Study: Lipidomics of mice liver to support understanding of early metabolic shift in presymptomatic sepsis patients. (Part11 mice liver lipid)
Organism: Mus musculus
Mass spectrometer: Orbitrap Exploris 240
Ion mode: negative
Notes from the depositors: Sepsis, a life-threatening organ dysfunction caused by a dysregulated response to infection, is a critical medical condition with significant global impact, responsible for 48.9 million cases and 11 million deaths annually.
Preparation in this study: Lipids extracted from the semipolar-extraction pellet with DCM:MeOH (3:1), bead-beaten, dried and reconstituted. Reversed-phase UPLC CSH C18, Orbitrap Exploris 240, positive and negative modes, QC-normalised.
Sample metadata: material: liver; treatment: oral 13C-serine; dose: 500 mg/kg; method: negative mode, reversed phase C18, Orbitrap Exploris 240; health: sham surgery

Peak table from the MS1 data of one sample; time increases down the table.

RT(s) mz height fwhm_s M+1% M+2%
34 660.824 6.3e4 8 - -
34 568.832 6.2e4 3 - -
34 598.854 6.1e4 3 - -
35 226.966 2.9e5 5 16 -
35 294.954 1.6e5 5 18 -
35 456.862 1.4e5 7 - -
35 326.905 1.4e5 4 - -
35 608.811 1.0e5 5 - -
35 258.917 9.7e4 5 - -
35 676.798 8.9e4 5 - -
36 524.850 1.2e5 7 - -
36 540.824 7.9e4 5 - -
36 282.989 5.9e4 3 - -
37 253.051 3.4e5 3 14 -
37 228.960 2.6e5 7 - -
37 654.807 8.6e4 18 - -
37 328.995 6.3e4 3 - -
37 251.966 6.1e4 3 - -
38 269.046 3.8e5 3 14 -
38 342.992 1.6e5 3 - -
38 329.927 1.2e5 3 - -
38 230.957 1.2e5 3 - -
39 299.935 1.5e5 3 - -
39 375.932 9.0e4 4 - -
39 301.931 6.7e4 3 - -
39 325.017 5.8e4 4 - -
39 365.903 9.4e4 3 - -
39 291.902 8.7e4 3 - -
39 330.992 8.6e4 3 - -
39 289.906 8.6e4 3 - -
39 242.176 7.4e4 4 - -
39 309.963 6.9e4 3 - -
41 215.869 7.9e4 7 - -
41 533.312 2.1e5 5 38 -
41 255.822 6.8e4 5 - -
42 302.961 3.0e5 3 - -
42 297.047 2.6e5 4 - -
42 323.969 1.8e5 3 - -
42 403.946 1.7e5 3 - -
42 205.840 8.9e4 6 - -
42 413.974 8.1e4 3 - -
43 293.046 8.8e4 3 - -
43 374.245 2.7e5 3 - -
44 502.859 3.8e5 26 - -
44 529.166 2.7e5 3 - -
44 201.071 2.6e5 3 - -
44 297.106 1.9e5 3 - -
44 359.022 1.6e5 3 - -
44 316.887 1.4e5 5 - -
44 272.959 1.3e5 13 - -
44 297.153 1.1e5 9 - -
44 440.828 9.5e4 5 - -
44 446.845 9.0e4 18 - -
44 644.789 7.9e4 6 - -
44 684.827 7.3e4 10 - -
44 353.030 6.1e4 5 - -
45 434.872 3.8e5 106 - -
45 241.057 3.8e5 3 - -
45 338.984 3.3e5 3 - -
45 400.944 3.3e5 3 - -
45 225.008 2.9e5 3 - -
45 371.957 2.8e5 4 22 -
45 456.991 2.6e5 2 - -
45 425.932 2.5e5 3 39 -
45 530.042 2.5e5 3 - -
45 384.949 2.4e5 3 - -
45 381.987 2.3e5 4 - -
45 339.056 2.1e5 3 - -
45 538.062 2.0e5 4 - -
45 328.956 1.9e5 4 - -
45 397.944 1.9e5 3 - -
45 418.894 1.7e5 24 - -
45 632.817 1.7e5 24 - -
45 203.074 1.6e5 5 - -
45 508.815 1.6e5 5 - -
45 339.200 1.5e5 4 - -
45 377.947 1.5e5 5 - -
45 378.951 1.5e5 3 - -
45 616.839 1.3e5 7 - -
45 564.830 1.3e5 17 - -
45 394.946 1.2e5 3 - -
45 641.298 1.2e5 4 - -
45 554.869 1.2e5 19 - -
45 227.494 1.1e5 5 - -
45 768.792 9.7e4 5 - -
45 451.969 9.7e4 4 - -
45 280.904 9.3e4 5 - -
45 746.798 7.7e4 6 - -
45 562.817 7.4e4 5 - -
45 361.929 7.4e4 5 - -
45 320.985 7.2e4 4 - -
45 494.073 6.9e4 3 - -
45 690.779 6.7e4 10 - -
45 240.059 3.9e5 4 - -
45 396.959 3.0e5 5 - -
45 431.027 2.8e5 4 - -
45 398.039 2.6e5 4 - -
45 424.935 2.3e5 3 - -
45 369.080 2.2e5 4 - -
45 353.013 1.7e5 4 - -
45 310.870 1.7e5 21 - -
45 447.058 1.6e5 3 - -
45 356.923 1.3e5 22 - -
45 370.044 1.3e5 5 - -
45 586.820 1.2e5 5 - -
45 568.014 1.2e5 3 - -
45 319.987 1.1e5 4 - -
45 430.860 1.1e5 5 - -
45 622.855 9.1e4 6 - -
45 424.911 8.8e4 14 - -
45 489.105 8.7e4 5 - -
45 330.953 8.3e4 5 - -
45 305.927 8.2e4 14 - -
45 706.821 8.1e4 9 - -
45 548.853 7.0e4 9 - -
45 638.773 6.8e4 9 - -
46 423.016 2.9e5 5 - -
46 367.918 1.9e5 5 - -
46 368.006 1.7e5 5 - -
46 486.881 1.6e5 19 - -
46 700.804 1.4e5 22 - -
46 576.802 1.0e5 9 - -
46 265.148 9.2e4 5 - -
47 386.931 2.4e5 4 - -
47 388.928 9.8e4 4 - -
47 278.908 9.9e4 23 - -
48 499.306 1.7e5 8 - -
48 230.766 7.2e4 19 - -
49 409.930 1.8e5 3 - -
49 451.017 1.7e5 3 - -
49 411.927 1.3e5 2 - -
49 232.764 1.1e5 19 - -
49 419.958 1.1e5 4 - -
49 415.086 1.1e5 2 - -
49 401.898 9.3e4 2 - -
49 417.046 6.3e4 2 - -
49 234.761 8.9e4 11 - -
49 399.901 7.2e4 3 - -
51 459.040 2.0e5 7 38 19
51 325.996 1.1e5 3 - -
51 327.993 6.9e4 3 - -
52 470.978 1.5e5 3 - -
52 421.227 1.1e5 3 - -
52 619.289 8.2e4 3 - -
52 299.026 6.2e4 5 - -
53 388.155 3.2e5 3 27 -
53 479.030 2.3e5 3 33 15
53 473.054 1.9e5 3 50 -
53 441.937 1.7e5 3 - -
53 497.035 1.7e5 3 - -
53 313.078 1.6e5 3 - -
53 396.001 1.6e5 3 - -
53 680.075 1.4e5 3 - -
53 401.052 1.2e5 3 - -
53 451.966 1.2e5 3 - -
53 497.954 1.1e5 3 - -
53 460.950 1.1e5 3 - -
53 445.059 1.1e5 3 - -
53 297.047 1.1e5 5 - -
53 403.048 1.0e5 3 - -
53 203.074 9.2e4 3 - -
53 499.951 8.6e4 3 - -
53 442.024 8.4e4 3 - -
53 445.977 7.9e4 5 - -
53 433.043 7.8e4 3 - -
53 308.935 6.5e4 70 - -
53 507.983 6.0e4 3 - -
55 423.927 2.4e5 3 - -
55 425.925 1.8e5 3 - -
55 443.985 1.6e5 3 - -
55 210.012 9.1e4 3 - -
55 211.009 7.1e4 2 - -
55 465.014 7.1e4 3 - -
55 474.998 7.3e4 3 - -
57 562.315 7.2e4 3 - -
57 439.940 2.8e5 3 22 -
57 475.034 8.9e4 3 - -
57 438.944 7.5e4 5 - -
57 497.035 7.5e4 3 - -
58 483.311 1.3e5 3 31 -
58 479.030 1.0e5 4 - -
59 629.321 5.9e4 3 - -
59 680.318 3.6e5 3 45 -
59 810.275 1.8e5 3 46 -
59 602.302 1.3e5 3 - -
59 664.292 1.1e5 3 30 -
59 872.245 1.1e5 4 - -
59 940.235 9.4e4 2 - -
59 878.262 9.2e4 3 - -
59 552.309 9.1e4 3 - -
59 748.305 9.1e4 3 50 -
60 533.059 8.1e4 5 - -
61 225.897 3.9e5 3 - -
61 239.949 3.3e5 3 - -
61 200.859 3.1e5 4 - -
61 217.866 3.0e5 3 - -
61 207.837 2.8e5 3 - -
61 221.842 2.8e5 36 - -
61 205.840 2.8e5 3 - -
61 231.932 2.6e5 3 - -
61 507.975 1.9e5 2 - -
61 229.920 1.5e5 3 - -
61 383.982 1.5e5 3 - -
61 313.078 1.3e5 4 - -
61 209.834 1.2e5 3 - -
61 212.911 1.1e5 14 - -
61 229.874 1.0e5 10 - -
61 274.960 9.2e4 8 - -
61 365.884 9.0e4 3 - -
61 261.892 7.8e4 8 - -
61 502.138 7.4e4 11 - -
61 246.965 6.6e4 15 - -
61 248.849 5.9e4 13 - -
61 660.253 1.1e5 4 - -
61 790.210 8.3e4 3 - -
62 654.236 4.0e5 4 40 -
62 592.266 3.4e5 3 36 -
62 722.223 2.0e5 4 37 -
62 656.318 1.7e5 3 - -
62 306.937 1.4e5 16 - -
62 640.247 1.4e5 3 - -
62 784.193 1.1e5 3 - -
62 852.179 9.1e4 3 - -
62 786.275 8.9e4 4 - -
62 622.246 8.4e4 3 - -
63 389.076 1.8e5 3 - -
63 435.082 1.1e5 3 - -
63 538.315 1.1e5 4 - -
64 694.288 3.2e5 3 38 -
64 571.973 2.8e5 3 39 60
64 547.073 2.6e5 3 35 38
64 632.318 2.5e5 3 - -
64 203.087 2.2e5 11 - -
64 515.957 2.1e5 3 37 -
64 571.053 2.1e5 3 - -
64 507.938 2.0e5 4 - -
64 582.002 1.8e5 3 35 -
64 762.275 1.7e5 3 - -
64 519.078 1.7e5 3 - -
64 475.071 1.7e5 3 42 88
64 828.113 1.6e5 2 71 -
64 201.071 1.4e5 5 - -
64 509.936 1.3e5 2 - -
64 519.995 1.2e5 3 - -
64 554.302 1.2e5 3 - -
64 534.968 1.1e5 3 - -
64 616.293 1.1e5 3 - -
64 470.020 1.1e5 3 - -
64 845.165 1.0e5 3 - -
64 504.309 8.6e4 3 - -
64 830.263 7.8e4 3 - -
64 892.233 7.7e4 4 - -
64 530.024 7.3e4 3 - -
64 824.246 7.2e4 3 - -
64 516.044 6.2e4 3 - -
64 373.045 3.3e5 3 29 -
64 630.236 2.1e5 3 34 -
64 568.265 1.5e5 3 - -
64 544.997 1.4e5 3 - -
64 614.345 1.1e5 2 - -
64 698.223 9.8e4 3 - -
64 700.305 9.2e4 3 - -
64 552.273 9.2e4 3 - -
64 517.967 7.4e4 3 - -
64 499.907 6.4e4 5 - -
65 221.155 1.3e5 2 - -
66 257.955 7.0e4 20 - -
67 606.236 6.6e4 3 - -
67 526.293 6.1e4 3 55 -
68 528.273 1.1e5 3 36 -
69 609.038 7.6e4 5 - -
70 590.346 1.6e5 3 25 -
73 446.385 6.2e4 3 - -
74 549.053 6.8e4 3 - -
74 518.004 5.8e4 5 46 -
75 507.975 1.6e5 3 33 51
75 283.032 9.8e4 4 - -
75 497.946 7.9e4 4 - -
75 499.943 6.7e4 3 - -
77 200.859 3.6e5 3 - -
77 249.978 1.1e5 3 27 -
77 473.282 1.1e5 3 36 -
79 489.259 7.3e4 3 - -
79 203.978 6.2e4 26 - -
80 521.991 2.6e5 5 36 48
80 563.069 2.1e5 3 39 33
80 676.305 1.8e5 3 39 -
80 532.020 1.5e5 3 34 -
80 271.007 1.2e5 42 - -
80 579.064 1.2e5 3 - -
80 373.045 1.1e5 3 - -
80 1035.662 1.1e5 3 - -
80 436.060 8.5e4 3 - -
80 654.311 8.5e4 3 - -
80 313.054 8.2e4 29 - -
80 208.977 8.1e4 14 - -
80 426.031 7.7e4 3 - -
80 212.946 7.4e4 5 - -
80 676.245 7.4e4 3 - -
80 744.231 6.8e4 3 - -
80 728.247 6.3e4 3 - -
80 738.276 3.1e5 4 33 -
80 346.018 2.7e5 14 - -
80 297.047 2.5e5 6 15 -
80 480.309 2.4e5 4 35 -
80 204.974 2.1e5 65 - -
80 530.302 2.0e5 4 26 44
80 252.997 1.9e5 7 - -
80 254.957 1.8e5 31 - -
80 592.292 1.5e5 4 55 -
80 806.263 1.5e5 5 24 -
80 800.245 1.2e5 4 - -
80 656.299 1.2e5 3 - -
80 868.232 8.6e4 3 - -
80 822.233 8.3e4 3 - -
80 274.960 8.3e4 5 - -
80 557.321 7.7e4 4 - -
80 598.289 7.5e4 4 - -
80 211.949 7.2e4 5 - -
80 222.985 6.8e4 6 - -
80 246.965 6.3e4 11 - -
80 258.952 6.2e4 21 - -
80 239.903 6.0e4 4 - -
81 754.246 7.0e4 4 - -
81 660.257 6.1e4 3 - -
81 624.292 6.0e4 4 - -
82 511.962 9.3e4 5 - -
83 342.051 6.2e4 69 - -
84 582.236 2.8e5 3 - -
84 650.223 2.1e5 3 - -
84 641.378 1.1e5 3 - -
84 203.087 3.4e5 3 - -
84 520.266 3.1e5 4 20 -
84 1014.125 3.1e5 2 69 -
84 1012.127 2.3e5 3 85 -
84 497.093 2.1e5 3 44 48
84 656.021 2.0e5 3 45 -
84 610.984 1.7e5 4 45 -
84 201.071 1.7e5 4 - -
84 224.028 1.7e5 3 - -
84 619.017 1.7e5 3 43 -
84 594.014 1.6e5 3 56 -
84 733.046 1.5e5 3 49 33
84 620.095 1.4e5 3 - -
84 588.253 1.3e5 3 - -
84 241.057 1.2e5 4 - -
84 544.038 1.2e5 3 - -
84 572.384 1.0e5 3 - -
84 666.190 1.0e5 3 - -
84 669.115 1.0e5 4 - -
84 592.101 9.9e4 3 - -
84 703.349 9.9e4 4 - -
84 625.953 9.8e4 3 - -
84 591.137 8.9e4 3 - -
84 568.247 8.8e4 5 - -
84 280.941 8.1e4 58 - -
84 649.987 7.2e4 3 - -
84 863.354 6.5e4 3 - -
84 318.852 6.5e4 4 - -
84 227.496 6.0e4 8 - -
84 604.043 5.9e4 3 - -
85 549.090 3.5e5 3 48 92
85 608.987 2.7e5 3 - -
85 593.097 2.6e5 3 54 -
85 373.045 2.3e5 3 26 -
85 203.074 1.8e5 3 - -
85 240.059 1.7e5 3 - -
85 590.064 1.6e5 4 - -
85 623.954 1.5e5 4 - -
85 621.957 1.5e5 4 - -
85 583.985 1.2e5 3 54 -
85 634.334 1.0e5 4 - -
85 225.025 9.0e4 3 - -
85 560.819 8.4e4 14 - -
85 465.247 7.7e4 15 - -
85 306.909 7.4e4 5 - -
85 567.056 6.8e4 3 - -
85 320.848 6.7e4 9 - -
85 410.898 6.7e4 43 - -
85 277.184 5.9e4 6 - -
88 485.337 2.5e5 3 25 -
88 678.978 1.4e5 3 28 -
88 546.281 1.1e5 4 41 -
88 524.299 8.9e4 3 35 -
89 608.251 1.3e5 4 27 -
90 426.103 2.5e5 3 25 61
90 417.207 1.4e5 3 - -
90 462.080 1.4e5 3 - -
90 464.077 1.3e5 3 - -
90 489.210 6.0e4 3 - -
90 563.033 2.3e5 4 41 31
90 637.052 8.7e4 3 56 -
94 232.764 9.4e4 37 - -
95 554.346 1.1e5 5 33 -
95 230.766 6.3e4 16 - -
98 234.761 7.5e4 44 - -
99 219.175 1.6e5 5 22 -
100 683.057 1.3e5 3 49 38
100 466.294 9.4e4 3 29 -
100 567.088 7.0e4 3 - -
